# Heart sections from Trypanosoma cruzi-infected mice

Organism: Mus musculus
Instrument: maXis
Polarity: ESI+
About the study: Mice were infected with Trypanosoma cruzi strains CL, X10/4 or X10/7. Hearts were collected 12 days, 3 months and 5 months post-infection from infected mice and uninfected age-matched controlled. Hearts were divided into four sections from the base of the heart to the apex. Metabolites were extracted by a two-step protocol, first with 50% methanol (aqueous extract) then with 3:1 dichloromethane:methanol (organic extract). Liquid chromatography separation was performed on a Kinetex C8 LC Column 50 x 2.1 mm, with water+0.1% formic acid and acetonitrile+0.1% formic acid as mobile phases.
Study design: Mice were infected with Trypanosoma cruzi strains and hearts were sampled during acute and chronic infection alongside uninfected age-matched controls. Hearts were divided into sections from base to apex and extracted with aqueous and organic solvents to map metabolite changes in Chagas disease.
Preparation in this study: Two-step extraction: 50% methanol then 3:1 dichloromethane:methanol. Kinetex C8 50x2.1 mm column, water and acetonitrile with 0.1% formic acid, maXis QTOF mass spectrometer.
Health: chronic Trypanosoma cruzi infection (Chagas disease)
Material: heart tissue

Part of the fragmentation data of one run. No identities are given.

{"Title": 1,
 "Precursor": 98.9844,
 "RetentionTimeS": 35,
 "mz": [80.9725,98.9848],
 "intensity": [1131,9999]}

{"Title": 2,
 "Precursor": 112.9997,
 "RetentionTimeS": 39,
 "mz": [94.9878,95.0203,113.0015],
 "intensity": [552,1590,9999]}

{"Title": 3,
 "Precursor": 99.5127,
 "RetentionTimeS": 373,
 "mz": [85.9403,97.0120,98.0044],
 "intensity": [8335,9999,4285]}

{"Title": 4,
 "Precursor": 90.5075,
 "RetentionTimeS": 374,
 "mz": [74.9357,89.0014],
 "intensity": [9999,6069]}

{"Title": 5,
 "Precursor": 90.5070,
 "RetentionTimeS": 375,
 "mz": [74.9993,85.4988,86.5016,88.0044],
 "intensity": [2180,1042,1754,9999]}

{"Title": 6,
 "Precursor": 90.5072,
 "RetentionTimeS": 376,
 "mz": [85.5046,88.0031],
 "intensity": [5580,9999]}

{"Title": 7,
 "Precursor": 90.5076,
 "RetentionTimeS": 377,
 "mz": [78.9319,85.5001,85.6181,88.0029],
 "intensity": [3645,3437,1146,9999]}

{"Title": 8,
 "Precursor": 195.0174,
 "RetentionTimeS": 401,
 "mz": [80.9313,89.9719,93.0196,93.0319,98.9755,100.9457,100.9921,101.9479,101.9902,103.0561,104.9447,107.0476,130.9999,135.0452,136.9308,142.9873,146.9943,154.9378,167.0204,170.9163],
 "intensity": [1009,1193,1193,1467,1467,1376,1560,1422,1926,1193,871,2707,963,9999,1835,871,1789,550,1330,2247]}

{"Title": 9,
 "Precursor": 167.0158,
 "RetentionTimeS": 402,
 "mz": [82.9656,84.9597,91.0516,95.0227,102.9730,105.9662,120.0617,120.0795,121.0746,121.9649,122.0692,124.0870,124.9547,125.9852,131.0001,142.9603,143.9963,145.0581],
 "intensity": [915,9999,633,704,2629,821,1009,1831,399,962,540,4226,469,563,563,493,1033,1338]}

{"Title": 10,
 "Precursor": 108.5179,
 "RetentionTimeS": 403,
 "mz": [74.9990,77.9970,86.9226,87.0036,89.9494,90.0022,92.9470,93.0112,95.0125,95.0430,96.0086,100.9490],
 "intensity": [1406,375,1562,9999,687,1750,1188,1312,937,1188,1188,969]}
